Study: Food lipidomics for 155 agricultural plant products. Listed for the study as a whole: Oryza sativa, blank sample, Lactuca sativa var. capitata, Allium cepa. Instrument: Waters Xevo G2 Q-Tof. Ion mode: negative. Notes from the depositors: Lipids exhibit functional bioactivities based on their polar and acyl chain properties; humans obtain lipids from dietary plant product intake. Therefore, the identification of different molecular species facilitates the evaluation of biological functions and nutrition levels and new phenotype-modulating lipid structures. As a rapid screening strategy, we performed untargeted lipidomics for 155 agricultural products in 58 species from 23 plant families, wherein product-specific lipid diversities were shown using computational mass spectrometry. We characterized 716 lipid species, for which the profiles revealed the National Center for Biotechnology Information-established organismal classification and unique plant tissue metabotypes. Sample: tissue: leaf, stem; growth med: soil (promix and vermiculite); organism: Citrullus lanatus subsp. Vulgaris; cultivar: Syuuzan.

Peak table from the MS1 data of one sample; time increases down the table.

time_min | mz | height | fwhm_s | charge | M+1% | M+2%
11.90 | 127.0527 | 2.5e2 | 2 | - | - | -
11.90 | 756.4352 | 2.1e2 | 1 | - | - | -
11.91 | 693.4478 | 7.2e2 | 2 | - | - | -
11.91 | 124.0541 | 2.0e2 | 2 | - | - | -
11.92 | 159.9763 | 2.1e2 | 2 | - | - | -
11.93 | 134.0372 | 2.7e2 | 4 | - | - | -
11.94 | 938.5427 | 2.4e2 | 3 | - | - | -
11.95 | 219.8419 | 5.3e2 | 3 | - | - | -
11.95 | 137.0326 | 3.7e2 | 3 | - | - | -
11.95 | 320.7174 | 5.8e2 | 2 | - | - | -
11.95 | 142.8837 | 2.7e2 | 9 | - | - | -
11.95 | 199.8045 | 2.4e2 | 2 | - | - | -
11.95 | 139.0067 | 2.2e2 | 3 | - | - | -
11.95 | 696.4690 | 2.1e2 | 2 | - | - | -
11.95 | 197.8107 | 7.2e2 | 3 | - | - | -
11.95 | 195.8123 | 5.0e2 | 3 | - | - | -
11.95 | 148.0499 | 3.6e2 | 1 | - | - | -
11.96 | 134.8954 | 3.1e2 | 2 | - | - | -
11.96 | 756.4660 | 3.8e2 | 1 | - | - | -
11.97 | 671.4674 | 6.1e2 | 4 | - | - | -
11.97 | 754.4391 | 3.0e2 | 3 | - | - | -
11.97 | 231.9334 | 2.8e2 | 2 | - | - | -
11.97 | 182.8370 | 2.3e2 | 2 | - | - | -
11.97 | 162.8365 | 2.1e2 | 2 | - | - | -
11.97 | 695.4602 | 4.4e2 | 3 | - | - | -
11.97 | 694.4559 | 2.8e2 | 3 | - | - | -
11.97 | 137.0105 | 2.0e2 | 4 | - | - | -
11.97 | 691.4375 | 3.8e2 | 5 | - | - | -
11.98 | 107.0257 | 3.1e2 | 1 | - | - | -
11.98 | 124.0539 | 2.7e2 | 2 | - | - | -
11.98 | 318.7220 | 2.3e2 | 1 | - | - | -
11.98 | 146.9654 | 5.6e2 | 4 | - | - | -
11.98 | 199.8078 | 4.0e2 | 1 | - | - | -
11.99 | 755.4301 | 2.2e2 | 2 | - | - | -
12.00 | 144.8817 | 3.8e2 | 9 | - | - | -
12.00 | 221.8438 | 2.8e2 | 4 | - | - | -
12.01 | 695.4683 | 3.6e2 | 4 | - | - | -
12.01 | 937.5325 | 3.5e2 | 3 | - | - | -
12.01 | 320.7185 | 2.2e2 | 2 | - | - | -
12.02 | 139.0039 | 3.4e2 | 2 | - | - | -
12.02 | 672.4576 | 2.6e2 | 3 | - | - | -
12.02 | 160.8909 | 1.9e2 | 4 | - | - | -
12.02 | 951.4942 | 2.2e2 | 2 | - | - | -
12.03 | 106.0437 | 2.4e2 | 2 | - | - | -
12.04 | 137.0081 | 2.9e2 | 2 | - | - | -
12.04 | 671.4660 | 5.4e2 | 4 | - | - | -
12.04 | 324.7170 | 2.5e2 | 2 | - | - | -
12.04 | 187.9389 | 2.1e2 | 3 | - | - | -
12.04 | 101.9344 | 2.1e2 | 2 | - | - | -
12.05 | 299.1977 | 4.3e2 | 2 | - | - | -
12.05 | 136.0565 | 2.1e2 | 2 | - | - | -
12.06 | 693.4468 | 4.9e2 | 2 | - | - | -
12.06 | 159.9767 | 3.0e2 | 2 | - | - | -
12.06 | 187.0965 | 2.2e2 | 2 | - | - | -
12.07 | 320.7030 | 3.0e2 | 1 | - | - | -
12.07 | 695.4745 | 2.7e2 | 3 | - | - | -
12.08 | 197.8112 | 5.2e2 | 2 | - | - | -
12.08 | 144.9236 | 2.3e2 | 3 | - | - | -
12.08 | 694.4398 | 2.0e2 | 1 | - | - | -
12.09 | 671.4600 | 6.5e2 | 4 | - | - | -
12.09 | 669.4400 | 5.1e2 | 2 | - | - | -
12.09 | 695.4614 | 2.9e2 | 4 | - | - | -
12.09 | 430.6280 | 2.0e2 | 2 | - | - | -
12.09 | 162.8408 | 2.7e2 | 2 | - | - | -
12.09 | 243.8979 | 2.5e2 | 2 | - | - | -
12.09 | 107.0248 | 2.3e2 | 2 | - | - | -
12.10 | 693.4384 | 3.2e2 | 2 | - | - | -
12.10 | 139.0065 | 2.1e2 | 3 | - | - | -
12.10 | 136.0520 | 3.5e2 | 1 | - | - | -
12.10 | 672.4742 | 3.3e2 | 4 | - | - | -
12.10 | 255.8194 | 2.6e2 | 3 | - | - | -
12.10 | 187.9410 | 2.4e2 | 2 | - | - | -
12.10 | 106.0394 | 2.1e2 | 2 | - | - | -
12.11 | 150.0673 | 4.1e2 | 1 | - | - | -
12.11 | 142.8856 | 2.9e2 | 5 | - | - | -
12.11 | 199.8059 | 2.7e2 | 4 | - | - | -
12.12 | 134.0356 | 4.6e2 | 3 | - | - | -
12.12 | 670.4545 | 3.8e2 | 4 | - | - | -
12.12 | 696.4662 | 3.2e2 | 2 | - | - | -
12.12 | 243.9046 | 2.6e2 | 2 | - | - | -
12.12 | 201.9610 | 2.3e2 | 2 | - | - | -
12.13 | 123.0578 | 2.3e2 | 2 | - | - | -
12.13 | 101.9358 | 2.0e2 | 2 | - | - | -
12.13 | 697.4788 | 2.4e2 | 2 | - | - | -
12.14 | 144.8828 | 5.0e2 | 6 | - | - | -
12.14 | 672.4867 | 2.0e2 | 2 | - | - | -
12.14 | 144.9222 | 1.9e2 | 2 | - | - | -
12.15 | 197.8114 | 5.9e2 | 3 | - | - | -
12.15 | 146.9704 | 3.0e2 | 2 | - | - | -
12.15 | 199.8022 | 3.6e2 | 2 | - | - | -
12.15 | 938.5268 | 3.0e2 | 1 | 1 | 61 | -
12.15 | 937.5251 | 3.0e2 | 2 | - | - | -
12.16 | 299.2039 | 6.7e2 | 5 | - | - | -
12.16 | 195.8113 | 5.4e2 | 8 | - | - | -
12.16 | 754.4125 | 2.6e2 | 3 | - | - | -
12.16 | 693.4529 | 5.7e2 | 4 | - | - | -
12.16 | 123.0601 | 3.7e2 | 1 | - | - | -
12.17 | 146.9664 | 6.0e2 | 3 | - | - | -
12.17 | 299.1976 | 3.6e2 | 2 | - | - | -
12.17 | 691.4341 | 3.3e2 | 7 | - | - | -
12.17 | 106.0390 | 2.1e2 | 2 | - | - | -
12.18 | 318.7290 | 2.1e2 | 2 | 2 | 57 | -
12.19 | 127.0515 | 2.4e2 | 1 | - | - | -
12.19 | 219.8462 | 3.8e2 | 8 | - | - | -
12.20 | 938.5416 | 2.3e2 | 2 | - | - | -
12.21 | 693.4441 | 6.2e2 | 1 | 1 | 48 | -
12.22 | 142.8815 | 7.3e2 | 2 | - | - | -
12.22 | 187.9428 | 3.4e2 | 1 | - | - | -
12.22 | 257.8197 | 3.3e2 | 2 | - | - | -
12.22 | 672.4730 | 2.9e2 | 2 | 1 | 29 | -
12.22 | 937.5323 | 2.9e2 | 2 | - | - | -
12.22 | 265.1515 | 2.7e2 | 2 | - | - | -
12.22 | 138.0208 | 2.3e2 | 2 | - | - | -
12.22 | 197.8078 | 5.8e2 | 5 | - | - | -
12.22 | 142.8848 | 2.8e2 | 3 | - | - | -
12.23 | 322.7169 | 4.7e2 | 3 | - | - | -
12.23 | 127.0531 | 3.5e2 | 2 | - | - | -
12.23 | 696.4684 | 3.3e2 | 2 | - | - | -
12.23 | 106.0416 | 2.3e2 | 1 | - | - | -
12.24 | 756.4355 | 4.3e2 | 5 | - | - | -
12.24 | 672.4641 | 7.4e2 | 2 | - | - | -
12.24 | 691.4315 | 3.3e2 | 3 | - | - | -
12.24 | 670.4388 | 3.5e2 | 2 | - | - | -
12.24 | 243.9027 | 2.4e2 | 6 | - | - | -
12.24 | 159.9769 | 2.1e2 | 2 | - | - | -
12.26 | 139.0077 | 2.4e2 | 2 | - | - | -
12.27 | 182.8389 | 3.3e2 | 2 | - | - | -
12.27 | 142.8804 | 3.2e2 | 4 | - | - | -
12.27 | 320.7245 | 3.0e2 | 2 | - | - | -
12.27 | 344.1868 | 2.0e2 | 3 | - | - | -
12.28 | 691.4314 | 4.0e2 | 5 | - | - | -
12.28 | 199.8094 | 2.8e2 | 2 | - | - | -
12.28 | 121.0414 | 2.4e2 | 2 | - | - | -
12.29 | 219.8497 | 3.0e2 | 2 | - | - | -
12.29 | 106.0419 | 2.6e2 | 6 | - | - | -
12.29 | 197.8081 | 4.7e2 | 7 | - | - | -
12.29 | 734.4574 | 2.0e2 | 2 | - | - | -
12.30 | 221.8416 | 2.4e2 | 3 | - | - | -
12.30 | 320.7119 | 3.0e2 | 3 | - | - | -
12.30 | 123.0617 | 1.9e2 | 3 | - | - | -
12.31 | 243.9507 | 2.0e2 | 1 | - | - | -
12.31 | 695.4613 | 4.1e2 | 3 | - | - | -
12.31 | 732.4458 | 2.9e2 | 1 | - | - | -
12.32 | 195.8143 | 7.5e2 | 2 | - | - | -
12.32 | 697.4776 | 3.3e2 | 3 | - | - | -
12.33 | 137.0352 | 2.0e2 | 2 | - | - | -
12.34 | 199.8121 | 2.0e2 | 2 | - | - | -
12.35 | 322.7124 | 3.7e2 | 4 | - | - | -
12.35 | 144.8824 | 3.4e2 | 5 | - | - | -
12.35 | 732.4268 | 2.1e2 | 1 | - | - | -
12.35 | 324.7110 | 3.3e2 | 3 | - | - | -
12.35 | 123.0604 | 2.2e2 | 1 | - | - | -
12.35 | 432.6207 | 2.1e2 | 2 | - | - | -
12.36 | 693.4412 | 5.0e2 | 3 | - | - | -
12.36 | 695.4713 | 4.2e2 | 2 | - | - | -
12.36 | 754.4368 | 2.6e2 | 5 | - | - | -
12.36 | 320.7168 | 6.8e2 | 1 | - | - | -
12.36 | 219.8483 | 2.9e2 | 3 | - | - | -
12.37 | 142.8846 | 3.5e2 | 4 | - | - | -
12.37 | 150.0648 | 2.3e2 | 3 | - | - | -
12.37 | 243.9008 | 2.2e2 | 6 | - | - | -
12.37 | 134.0379 | 2.6e2 | 7 | - | - | -
12.38 | 199.8041 | 1.9e2 | 3 | - | - | -
12.39 | 195.8090 | 5.0e2 | 4 | - | - | -
12.39 | 148.0528 | 3.0e2 | 2 | - | - | -
12.39 | 159.9782 | 2.0e2 | 2 | - | - | -
12.39 | 691.4379 | 3.6e2 | 3 | - | - | -
12.39 | 324.7196 | 3.4e2 | 2 | - | - | -
12.39 | 670.4609 | 3.2e2 | 1 | - | - | -
12.39 | 142.8810 | 3.0e2 | 4 | - | - | -
12.39 | 300.2068 | 2.5e2 | 4 | - | - | -
12.40 | 693.4506 | 6.9e2 | 4 | - | - | -
12.40 | 195.8132 | 5.4e2 | 3 | - | - | -
12.40 | 221.8446 | 2.9e2 | 5 | - | - | -
12.41 | 148.0492 | 2.6e2 | 2 | - | - | -
12.41 | 231.9351 | 2.0e2 | 2 | - | - | -
12.41 | 938.5340 | 2.4e2 | 2 | - | - | -
12.41 | 672.4780 | 2.1e2 | 1 | - | - | -
12.41 | 159.8932 | 2.0e2 | 1 | - | - | -
12.41 | 124.0538 | 2.3e2 | 1 | - | - | -
12.41 | 293.1743 | 2.2e2 | 2 | - | - | -
12.43 | 671.4735 | 3.8e2 | 2 | - | - | -
12.43 | 146.9667 | 4.5e2 | 4 | - | - | -
12.43 | 324.7142 | 2.1e2 | 2 | - | - | -
12.44 | 937.5208 | 3.8e2 | 2 | - | - | -
12.44 | 162.8885 | 2.4e2 | 2 | - | - | -
12.44 | 320.7155 | 3.2e2 | 2 | - | - | -
12.44 | 159.9819 | 2.6e2 | 1 | - | - | -
12.44 | 106.0398 | 2.6e2 | 3 | - | - | -
12.45 | 671.4579 | 5.2e2 | 2 | - | - | -
12.45 | 199.8075 | 2.9e2 | 2 | - | - | -
12.45 | 697.4724 | 2.1e2 | 2 | - | - | -
12.45 | 299.2007 | 6.2e2 | 5 | - | - | -
12.45 | 197.8088 | 5.9e2 | 5 | - | - | -
12.46 | 144.8836 | 3.7e2 | 2 | - | - | -
12.46 | 692.4425 | 1.9e2 | 2 | - | - | -
12.46 | 297.8769 | 1.9e2 | 2 | - | - | -
12.47 | 671.4708 | 5.9e2 | 2 | - | - | -
12.47 | 322.7149 | 3.5e2 | 6 | - | - | -
12.47 | 199.8037 | 2.7e2 | 2 | - | - | -
